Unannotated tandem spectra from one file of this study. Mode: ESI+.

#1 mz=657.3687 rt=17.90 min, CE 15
# mass/charge	norm. int.
61.060	37
91.016	40
128.949	40
232.768	36
268.785	48
327.283	44
332.313	43
353.896	38
363.760	37
366.140	41
379.877	42
401.044	43
466.882	34
555.131	39
570.881	42
593.857	41
625.732	41
657.369	1000

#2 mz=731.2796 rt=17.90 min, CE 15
# mass/charge	norm. int.
86.042	50
138.070	48
144.988	41
229.776	53
243.077	32
294.310	50
385.118	193
394.102	54
403.127	309
418.049	29
457.136	49
471.117	134
477.997	50
524.754	59
543.139	116
555.247	1000
561.149	293
575.418	49
590.924	57
702.372	52
731.276	446

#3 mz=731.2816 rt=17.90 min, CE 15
# mass/charge	norm. int.
51.928	38
115.997	39
169.871	45
237.223	51
251.800	42
339.275	46
339.384	46
342.771	37
343.950	43
385.118	123
385.147	45
403.091	436
403.129	413
445.142	51
471.119	144
501.129	60
543.140	119
550.409	50
555.248	1000
561.152	281
713.269	47
731.281	903

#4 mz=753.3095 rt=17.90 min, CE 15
# mass/charge	norm. int.
97.063	29
101.952	29
126.985	50
171.133	49
178.228	98
288.188	49
359.242	30
374.662	47
391.750	46
393.921	50
436.170	47
460.900	59
482.409	60
510.268	59
577.276	1000
656.468	54
705.337	49
735.883	53
753.314	79

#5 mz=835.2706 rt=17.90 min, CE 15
# mass/charge	norm. int.
114.023	34
163.823	33
182.024	33
199.154	33
234.030	32
245.115	46
287.039	31
292.154	34
328.860	28
374.987	35
416.114	28
419.103	34
437.112	87
483.206	1000
507.815	36
574.055	31
604.267	31
657.158	35
663.597	40
680.133	32
694.969	30
753.794	36

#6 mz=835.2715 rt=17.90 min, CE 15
# mass/charge	norm. int.
55.013	25
119.128	22
266.244	23
289.863	28
295.961	25
349.096	34
357.103	30
377.091	101
405.378	25
414.421	23
419.102	29
437.079	33
437.113	339
443.088	26
483.206	1000
516.750	27
537.380	23
571.785	25
631.573	24
637.883	25
695.751	23
697.416	25

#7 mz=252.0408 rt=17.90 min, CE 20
# mass/charge	norm. int.
137.964	97
155.975	58
161.972	73
163.988	260
179.983	81
181.999	394
200.919	109
205.999	152
208.014	709
210.135	70
210.903	154
211.065	75
222.028	60
223.904	66
228.913	425
228.924	202
229.037	59
229.075	367
229.921	56
246.924	89
250.025	122
252.040	1000

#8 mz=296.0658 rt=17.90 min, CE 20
# mass/charge	norm. int.
50.942	34
178.227	39
180.785	35
187.051	24
202.761	39
208.014	158
211.027	38
218.030	24
218.905	41
232.929	97
244.886	42
250.939	38
252.040	301
255.016	53
255.030	36
262.281	35
272.867	48
272.883	53
273.865	37
296.067	1000

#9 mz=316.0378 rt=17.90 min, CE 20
# mass/charge	norm. int.
171.993	54
186.008	151
187.112	120
188.116	63
190.004	99
214.918	100
223.904	118
226.041	52
232.928	199
233.889	239
241.916	58
251.899	1000
254.035	144
269.910	553
270.030	453
270.194	47
272.027	52
272.045	365
275.060	61
293.071	102
298.026	208
316.036	641

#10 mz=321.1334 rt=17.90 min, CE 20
# mass/charge	norm. int.
68.006	7
89.953	8
114.066	7
177.105	7
207.054	8
229.143	7
233.070	45
256.844	15
256.909	21
257.843	18
274.855	26
275.039	9
275.201	9
275.853	21
277.096	83
285.256	8
298.091	11
303.034	8
303.141	12
303.196	14
303.232	9
321.132	1000

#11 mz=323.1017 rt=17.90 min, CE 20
# mass/charge	norm. int.
233.070	69
236.061	25
251.080	21
254.072	26
277.096	1000

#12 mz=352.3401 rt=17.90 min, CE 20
# mass/charge	norm. int.
73.047	110
75.026	204
77.042	61
87.063	53
91.058	250
93.037	433
105.073	159
111.117	78
157.940	50
175.151	52
176.077	79
199.021	69
200.025	62
245.230	74
259.246	62
311.079	50
311.116	86
311.314	88
329.128	126
329.324	1000
335.117	51
352.340	271

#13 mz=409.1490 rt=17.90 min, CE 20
# mass/charge	norm. int.
74.976	30
131.826	26
137.060	45
151.112	33
178.229	49
188.941	28
188.952	26
199.020	30
215.105	31
216.131	36
233.079	82
233.116	1000
233.151	232
247.192	27
267.935	32
280.174	25
282.255	26
296.673	34
366.341	30
367.126	25
368.065	41
409.149	231

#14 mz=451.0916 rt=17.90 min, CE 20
# mass/charge	norm. int.
147.900	36
178.229	68
229.053	35
247.063	61
272.216	35
275.058	203
275.125	87
275.161	70
289.076	41
293.069	193
298.999	84
309.921	37
317.069	1000
317.091	43
335.080	259
345.082	53
373.077	40
391.087	108
391.135	36
405.085	495
433.081	86
451.091	65

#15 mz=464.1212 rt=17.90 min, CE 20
# mass/charge	norm. int.
92.899	22
116.058	22
159.973	22
174.829	21
228.056	29
235.170	24
246.066	34
270.066	27
288.076	214
300.076	39
302.056	23
306.088	48
316.071	44
328.071	30
344.067	42
358.082	45
360.099	30
386.078	29
404.088	1000
405.088	110
422.096	22
444.364	25

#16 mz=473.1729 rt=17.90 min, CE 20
# mass/charge	norm. int.
61.040	127
178.227	143
191.107	1000
219.101	62
234.876	60
253.035	50
279.158	62
297.168	458
311.205	57
315.053	65
315.150	50
339.054	380
349.130	52
359.113	62
363.037	69
377.124	121
381.047	83
395.134	846
413.053	451
436.991	53
450.207	64
455.061	77

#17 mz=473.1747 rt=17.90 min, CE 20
# mass/charge	norm. int.
61.040	173
122.881	45
138.825	45
169.061	48
174.804	46
178.226	72
191.107	1000
219.103	52
252.059	48
253.036	74
297.043	53
297.114	53
297.168	320
339.035	106
339.056	223
340.043	48
359.114	67
359.921	48
377.124	144
395.134	933
413.052	300
424.386	45

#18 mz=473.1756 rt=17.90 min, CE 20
# mass/charge	norm. int.
61.040	141
159.117	134
191.107	1000
253.035	51
261.149	104
279.159	114
281.073	38
297.110	41
297.168	164
297.205	105
315.148	39
323.033	37
339.036	115
339.053	139
349.129	49
357.067	39
359.113	76
363.038	61
377.124	118
395.134	787
413.053	218
433.082	39

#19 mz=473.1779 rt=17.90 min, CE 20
# mass/charge	norm. int.
61.040	133
72.092	37
141.018	39
169.061	39
173.096	37
178.228	73
191.107	1000
219.102	85
238.182	38
253.036	53
297.168	196
303.123	40
313.107	38
339.036	132
339.053	143
357.064	38
359.114	63
363.039	37
377.123	158
381.048	38
395.134	827
413.053	226

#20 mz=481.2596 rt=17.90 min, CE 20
# mass/charge	norm. int.
71.915	21
168.015	20
178.227	31
213.092	89
234.803	17
271.735	13
294.142	21
299.897	19
305.101	70
305.138	54
305.172	34
323.080	51
335.673	17
341.091	42
346.734	13
358.674	20
362.077	18
365.092	28
395.759	22
441.103	25
459.114	28
481.262	1000

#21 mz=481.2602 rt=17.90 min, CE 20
# mass/charge	norm. int.
74.100	24
90.977	28
97.055	13
145.167	15
161.076	24
173.006	16
185.948	25
203.110	28
211.218	26
213.091	27
254.208	26
273.938	13
323.081	27
341.091	35
345.314	17
436.394	16
481.263	1000

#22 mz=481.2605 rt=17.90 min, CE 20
# mass/charge	norm. int.
54.907	12
68.913	23
115.043	22
121.839	13
174.008	25
187.137	13
213.092	248
232.961	24
245.165	22
287.168	28
305.102	34
305.176	35
309.292	16
323.080	54
347.058	55
349.862	14
380.448	26
409.299	23
416.092	21
418.689	24
481.263	1000

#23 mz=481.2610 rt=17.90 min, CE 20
# mass/charge	norm. int.
83.050	18
109.970	9
213.091	118
217.010	11
229.177	16
245.165	18
287.124	21
287.167	18
288.069	38
305.136	42
305.156	19
305.175	33
323.080	31
341.091	30
352.822	13
365.092	18
379.311	14
434.862	15
452.291	16
460.134	15
481.262	1000

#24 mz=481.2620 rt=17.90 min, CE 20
# mass/charge	norm. int.
81.054	18
133.065	26
167.070	18
170.878	13
178.227	35
179.214	16
287.128	23
287.169	19
305.100	30
305.137	21
305.175	25
310.067	19
323.081	42
341.091	26
350.895	21
370.417	19
386.913	19
425.903	18
434.863	22
458.123	19
475.549	21
481.262	1000

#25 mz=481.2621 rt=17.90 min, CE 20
# mass/charge	norm. int.
68.057	13
74.024	17
145.824	17
176.944	18
180.102	30
200.182	18
245.165	41
277.134	18
305.100	22
305.137	26
305.185	67
309.973	18
323.080	20
328.860	17
341.091	29
387.788	14
395.460	18
421.171	18
421.255	17
422.727	16
477.097	13
481.262	1000

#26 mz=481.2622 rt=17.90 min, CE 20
# mass/charge	norm. int.
59.980	14
60.958	14
282.905	38
287.128	42
305.100	53
305.174	43
323.080	40
341.091	45
393.923	28
481.262	1000

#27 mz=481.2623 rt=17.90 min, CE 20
# mass/charge	norm. int.
82.003	25
83.893	14
172.039	15
172.878	21
200.891	20
213.091	107
287.166	29
305.101	63
305.137	44
305.174	40
323.060	24
323.080	48
335.726	24
341.091	33
347.281	19
358.844	15
375.887	28
481.262	1000

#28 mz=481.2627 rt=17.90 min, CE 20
# mass/charge	norm. int.
55.896	23
60.015	23
191.917	22
213.092	195
287.168	39
305.099	21
305.174	35
323.058	23
325.768	22
338.397	20
341.092	32
347.059	67
361.115	24
364.828	24
387.215	20
409.473	20
432.655	31
445.135	22
459.112	23
481.263	1000

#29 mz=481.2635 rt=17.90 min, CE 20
# mass/charge	norm. int.
73.979	17
109.884	16
153.814	9
178.229	41
185.112	17
213.092	66
291.181	17
305.101	24
305.138	20
335.119	14
340.034	16
347.059	15
481.263	1000

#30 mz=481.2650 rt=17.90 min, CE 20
# mass/charge	norm. int.
124.939	17
154.893	17
158.092	17
187.869	13
282.906	20
301.875	30
304.872	19
305.136	21
305.175	24
323.081	33
341.091	38
359.825	21
360.079	28
412.863	19
431.696	17
439.985	19
440.036	27
461.469	15
481.263	1000

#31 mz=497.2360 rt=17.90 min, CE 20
# mass/charge	norm. int.
85.963	17
115.884	31
143.130	23
171.120	24
178.225	45
224.916	19
258.769	25
321.094	69
407.800	29
412.706	29
442.468	30
477.844	25
489.055	30
497.237	1000

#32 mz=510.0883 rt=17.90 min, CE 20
# mass/charge	norm. int.
184.201	46
186.145	45
207.202	48
239.165	85
249.044	83
293.032	64
300.346	43
302.860	46
317.070	88
317.178	184
334.205	474
335.043	725
336.051	46
342.331	44
353.054	178
359.043	214
377.055	158
384.689	49
409.046	88
433.044	52
451.056	133
469.065	1000

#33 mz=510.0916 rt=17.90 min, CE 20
# mass/charge	norm. int.
101.948	29
166.914	34
169.014	35
216.999	32
267.054	33
293.033	82
299.168	29
317.071	36
317.179	104
331.703	30
334.205	184
335.043	781
336.051	38
353.053	124
359.043	162
377.053	144
409.043	113
426.354	31
427.056	50
428.156	29
451.053	138
469.065	1000

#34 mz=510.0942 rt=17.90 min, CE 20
# mass/charge	norm. int.
239.163	62
249.042	47
252.040	54
293.032	241
299.169	46
308.729	49
311.044	89
317.179	111
334.205	394
335.043	762
336.051	68
353.054	141
359.043	217
365.055	46
377.054	147
409.048	49
427.054	69
451.055	343
455.439	48
469.065	1000
478.173	46
506.990	48

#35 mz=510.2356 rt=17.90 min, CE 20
# mass/charge	norm. int.
99.031	36
104.959	34
153.101	51
172.839	50
183.927	45
190.190	50
236.860	47
239.165	117
251.062	47
257.176	77
299.169	114
302.914	51
317.179	433
322.671	45
332.826	51
334.206	1000
335.043	75
337.254	29
388.883	29
461.880	44
469.066	59
510.239	205

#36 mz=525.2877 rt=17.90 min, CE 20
# mass/charge	norm. int.
53.936	6
83.016	9
94.060	7
102.867	6
178.226	21
203.839	12
213.091	26
214.271	11
239.095	7
245.936	7
251.236	11
268.780	12
286.332	11
321.238	12
322.103	9
367.047	14
525.289	1000

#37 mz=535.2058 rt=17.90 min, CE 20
# mass/charge	norm. int.
74.874	53
178.227	132
189.044	54
190.033	55
207.054	66
249.065	91
263.044	73
267.922	56
305.054	71
308.319	57
315.977	54
356.740	60
359.100	228
372.354	56
403.128	102
418.015	57
452.534	58
489.039	61
517.196	225
532.199	53
532.540	56
535.207	1000

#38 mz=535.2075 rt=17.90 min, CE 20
# mass/charge	norm. int.
92.943	50
168.849	48
189.044	76
203.252	50
213.989	44
244.284	55
249.046	46
249.064	102
272.219	48
279.302	49
300.276	46
305.056	50
329.056	52
365.075	67
388.464	51
403.127	81
409.897	48
423.693	46
491.743	54
511.414	46
517.196	264
535.207	1000

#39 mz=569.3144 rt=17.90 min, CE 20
# mass/charge	norm. int.
108.103	10
108.132	9
111.126	6
135.145	11
148.099	9
176.028	9
195.982	10
229.115	6
256.838	10
264.895	6
291.806	10
320.104	10
344.171	10
372.311	10
415.390	9
447.841	7
460.378	7
499.052	11
536.566	11
569.315	1000

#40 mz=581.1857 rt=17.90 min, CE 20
# mass/charge	norm. int.
131.122	61
255.994	29
260.992	139
266.858	46
279.003	136
405.159	1000
413.183	73
423.169	595
447.126	58
447.170	84
455.173	238
462.013	47
473.184	287
475.164	311
491.196	89
535.186	178
557.474	53
575.208	54

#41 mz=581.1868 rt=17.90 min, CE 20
# mass/charge	norm. int.
77.010	33
113.931	51
160.081	44
178.226	86
232.998	47
260.992	173
279.002	181
321.978	45
340.393	46
351.869	49
405.159	1000
410.450	33
423.169	637
447.170	158
455.174	178
456.961	47
473.186	328
475.165	428
491.193	74
493.175	69
517.177	49
535.185	143

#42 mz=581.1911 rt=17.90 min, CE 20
# mass/charge	norm. int.
103.950	53
130.886	55
187.957	53
260.992	141
270.750	48
271.198	47
279.002	107
325.040	57
353.759	53
398.147	53
405.159	1000
423.169	723
447.169	175
455.174	246
465.183	58
473.185	371
475.165	414
491.194	82
493.177	91
535.187	127
565.557	58

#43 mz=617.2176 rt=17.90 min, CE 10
# mass/charge	norm. int.
205.122	97
242.106	80
321.117	406
330.122	369
363.144	22
400.128	124
409.133	566
418.138	1000
437.112	30

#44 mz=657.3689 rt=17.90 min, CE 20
# mass/charge	norm. int.
96.124	21
126.170	28
204.087	40
274.093	35
309.016	35
320.360	36
330.118	34
360.333	33
360.904	38
453.106	35
517.961	33
536.280	31
605.945	40
657.368	1000

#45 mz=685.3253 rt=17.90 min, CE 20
# mass/charge	norm. int.
54.932	41
60.058	30
85.091	29
114.838	44
124.872	56
136.026	46
137.824	56
158.950	50
215.840	48
249.812	56
271.950	47
286.893	53
418.093	52
430.092	58
444.259	46
457.385	53
487.427	53
550.575	46
621.036	51
685.325	1000

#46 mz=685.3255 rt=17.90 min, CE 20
# mass/charge	norm. int.
57.912	26
247.149	45
257.989	46
269.895	30
275.312	31
291.798	45
421.052	40
454.847	48
481.107	44
493.937	52
534.406	44
606.365	38
672.968	43
685.326	1000

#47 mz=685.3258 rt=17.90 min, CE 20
# mass/charge	norm. int.
73.031	72
89.973	56
128.127	65
167.885	46
345.753	77
358.260	67
377.410	73
540.993	79
555.515	72
557.081	60
567.803	63
607.794	66
630.776	65
655.988	61
685.325	1000

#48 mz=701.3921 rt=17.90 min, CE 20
# mass/charge	norm. int.
51.036	34
58.918	40
62.089	47
71.914	26
79.072	40
134.129	47
159.884	45
178.227	139
197.967	46
242.283	46
244.113	27
265.250	42
548.203	46
609.134	40
619.657	39
631.976	51
701.393	1000

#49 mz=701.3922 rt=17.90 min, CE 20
# mass/charge	norm. int.
59.924	41
87.947	48
229.000	35
289.011	59
332.956	49
517.923	52
685.277	55
701.393	1000

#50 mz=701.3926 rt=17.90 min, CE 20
# mass/charge	norm. int.
55.989	26
93.006	16
174.970	26
209.812	15
316.387	23
351.875	21
399.790	24
412.961	20
491.143	26
508.565	26
510.108	25
546.340	21
644.154	22
696.497	25
698.909	25
701.393	1000

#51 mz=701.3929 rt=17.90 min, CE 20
# mass/charge	norm. int.
69.096	28
110.901	20
178.228	73
183.806	27
256.777	34
263.297	29
273.188	38
284.749	33
289.011	34
341.161	30
386.109	32
423.367	33
467.757	33
478.550	37
481.436	29
524.390	34
572.456	24
586.826	31
678.050	36
701.394	1000

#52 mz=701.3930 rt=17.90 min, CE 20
# mass/charge	norm. int.
51.065	28
54.005	31
78.923	29
103.011	53
129.011	53
199.981	49
210.163	45
213.012	56
274.180	57
342.280	63
370.254	56
434.032	53
516.580	52
522.226	44
701.393	1000

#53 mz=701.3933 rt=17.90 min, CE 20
# mass/charge	norm. int.
51.993	26
87.861	26
134.936	25
136.830	24
147.068	24
170.877	21
176.156	24
176.998	24
178.225	69
235.728	13
252.178	24
335.722	26
338.413	22
355.261	24
453.898	26
525.879	26
612.775	25
636.293	26
691.520	26
701.393	1000

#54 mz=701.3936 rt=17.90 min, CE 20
# mass/charge	norm. int.
86.007	17
178.227	61
198.164	10
204.949	20
228.037	16
306.905	21
319.031	20
321.136	18
335.655	24
344.243	19
430.091	21
448.106	21
471.059	18
472.172	19
472.810	19
513.957	18
548.699	16
611.755	21
689.390	20
701.393	1000

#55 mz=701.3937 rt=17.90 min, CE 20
# mass/charge	norm. int.
118.932	29
119.959	25
142.152	32
154.892	35
159.991	32
168.903	34
246.151	38
251.101	31
262.003	35
266.149	38
285.964	35
297.776	33
299.073	30
337.667	34
342.057	34
383.353	33
390.244	32
701.393	1000

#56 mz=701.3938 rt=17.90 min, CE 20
# mass/charge	norm. int.
77.991	34
129.032	38
141.061	18
178.224	57
182.133	35
194.835	35
215.845	32
277.706	32
290.137	36
326.929	35
461.880	34
576.821	31
615.311	34
662.805	36
701.394	1000

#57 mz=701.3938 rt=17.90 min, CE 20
# mass/charge	norm. int.
50.066	61
153.940	33
413.923	55
530.546	58
659.286	54
666.155	54
701.393	1000

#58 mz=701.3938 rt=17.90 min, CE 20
# mass/charge	norm. int.
117.951	46
289.012	44
297.271	39
414.040	40
435.125	43
462.261	40
694.058	37
695.603	41
701.394	1000

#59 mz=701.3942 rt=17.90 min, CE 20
# mass/charge	norm. int.
117.847	56
120.136	53
173.944	31
178.228	156
200.951	54
206.768	27
239.197	45
253.798	30
337.404	47
350.699	51
407.806	56
425.298	50
447.798	57
475.703	54
517.681	52
537.196	52
562.546	50
566.630	53
592.868	58
657.636	57
698.987	51
701.394	1000

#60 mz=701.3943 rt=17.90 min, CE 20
# mass/charge	norm. int.
80.034	59
101.857	46
134.861	55
135.900	55
178.139	35
182.992	32
292.111	55
321.785	58
322.091	55
333.768	57
401.329	57
442.830	48
474.236	55
701.394	1000

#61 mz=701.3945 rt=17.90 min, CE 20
# mass/charge	norm. int.
52.990	52
74.065	55
96.932	56
166.995	59
199.834	55
280.983	53
289.012	54
306.370	68
400.315	49
414.655	53
448.547	56
470.326	63
509.180	57
581.574	51
614.711	54
677.970	53
701.394	1000

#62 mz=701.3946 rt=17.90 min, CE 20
# mass/charge	norm. int.
80.923	42
134.066	53
230.010	28
230.061	28
271.754	45
318.709	44
348.741	55
359.767	52
470.270	48
477.812	49
512.600	53
523.490	70
586.375	51
643.846	58
684.949	51
701.393	1000

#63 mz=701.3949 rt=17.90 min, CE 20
# mass/charge	norm. int.
69.995	38
98.124	42
111.890	62
117.078	41
134.177	58
202.975	66
327.195	69
335.374	76
337.837	39
392.686	93
428.097	62
470.801	68
691.013	63
701.392	1000

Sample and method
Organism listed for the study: Homo sapiens
Data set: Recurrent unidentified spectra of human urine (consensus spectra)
